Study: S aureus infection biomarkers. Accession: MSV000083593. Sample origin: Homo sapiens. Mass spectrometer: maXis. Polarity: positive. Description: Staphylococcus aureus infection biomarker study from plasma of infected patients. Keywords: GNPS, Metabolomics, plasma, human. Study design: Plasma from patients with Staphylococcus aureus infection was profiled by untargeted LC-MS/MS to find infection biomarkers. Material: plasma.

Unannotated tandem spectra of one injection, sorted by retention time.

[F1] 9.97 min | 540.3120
220.990;7 / 235.006;7 / 250.998;21 / 253.012;7 / 262.253;17 / 263.253;8 / 281.293;13 / 282.279;100 / 283.287;34 / 284.285;10 / 299.303;9 / 371.293;9 / 427.170;6 / 495.245;6 / 513.248;10 / 531.285;10 / 537.336;11 / 538.518;10

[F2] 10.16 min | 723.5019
209.116;1 / 264.266;1 / 299.114;2 / 300.107;2 / 341.305;4 / 342.303;1 / 356.139;1 / 383.145;2 / 383.203;24 / 384.210;6 / 551.329;1 / 580.378;1 / 593.402;3 / 639.358;1 / 639.404;3 / 640.424;1 / 721.405;1 / 723.501;100

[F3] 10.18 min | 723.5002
299.112;2 / 323.182;1 / 341.301;2 / 342.303;1 / 383.203;29 / 384.206;6 / 385.207;1 / 537.307;1 / 579.391;2 / 580.389;1 / 593.405;3 / 639.408;4 / 640.408;1 / 723.500;100

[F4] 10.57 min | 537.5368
165.092;5 / 175.024;6 / 236.239;4 / 264.266;15 / 281.296;16 / 282.282;100 / 283.283;11 / 299.302;4 / 300.288;16 / 449.288;4

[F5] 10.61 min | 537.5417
109.104;4 / 175.012;6 / 264.273;11 / 265.276;5 / 281.296;12 / 282.278;100 / 283.286;13 / 299.307;7 / 300.278;8 / 419.241;4

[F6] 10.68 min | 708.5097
383.131;8 / 439.200;20 / 440.206;5 / 495.266;87 / 496.261;20 / 551.328;100 / 552.331;40 / 553.333;4 / 607.389;54 / 608.346;6 / 608.394;27 / 639.491;15 / 640.503;5 / 663.358;4 / 663.447;50 / 664.458;17 / 665.460;4

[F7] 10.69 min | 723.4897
383.137;2 / 439.202;9 / 495.265;47 / 496.267;14 / 551.328;41 / 552.332;17 / 553.326;3 / 607.391;33 / 608.393;10 / 609.399;2 / 663.454;14 / 664.454;7 / 665.470;2 / 685.360;6 / 685.435;100 / 686.441;24

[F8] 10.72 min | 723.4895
383.138;3 / 439.199;11 / 440.215;3 / 495.194;2 / 495.267;47 / 496.273;17 / 497.268;2 / 551.328;44 / 552.331;13 / 553.337;5 / 607.387;23 / 608.394;11 / 609.392;3 / 663.455;14 / 664.460;6 / 685.433;100 / 686.436;26

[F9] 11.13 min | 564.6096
95.086;5 / 193.069;5 / 236.238;23 / 264.268;30 / 265.267;5 / 281.301;5 / 282.213;5 / 282.276;26 / 283.279;8 / 310.308;15 / 311.315;6 / 312.315;8 / 314.328;5 / 327.337;8 / 564.608;100

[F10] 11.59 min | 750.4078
693.340;7 / 694.316;5 / 709.245;4 / 709.380;100 / 710.321;11 / 710.387;53 / 711.379;43 / 712.365;10 / 713.392;5

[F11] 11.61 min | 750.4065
695.338;5 / 709.381;100 / 710.317;8 / 710.385;48 / 711.380;58 / 712.367;16 / 750.416;4

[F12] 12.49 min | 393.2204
149.026;11 / 189.007;15 / 254.894;16 / 283.098;13 / 305.116;10 / 307.137;39 / 308.134;11 / 309.155;14 / 310.158;12 / 311.163;11 / 325.146;33 / 326.151;12 / 327.163;100 / 328.169;11 / 329.178;61 / 347.188;58 / 348.192;10 / 365.194;29

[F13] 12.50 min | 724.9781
174.904;4 / 328.849;5 / 551.736;4 / 574.767;5 / 582.006;15 / 602.019;6 / 617.924;4 / 622.026;19 / 637.939;6 / 657.915;5 / 663.939;5 / 681.955;14 / 683.952;22 / 701.964;100 / 702.962;22 / 703.966;44 / 711.946;12
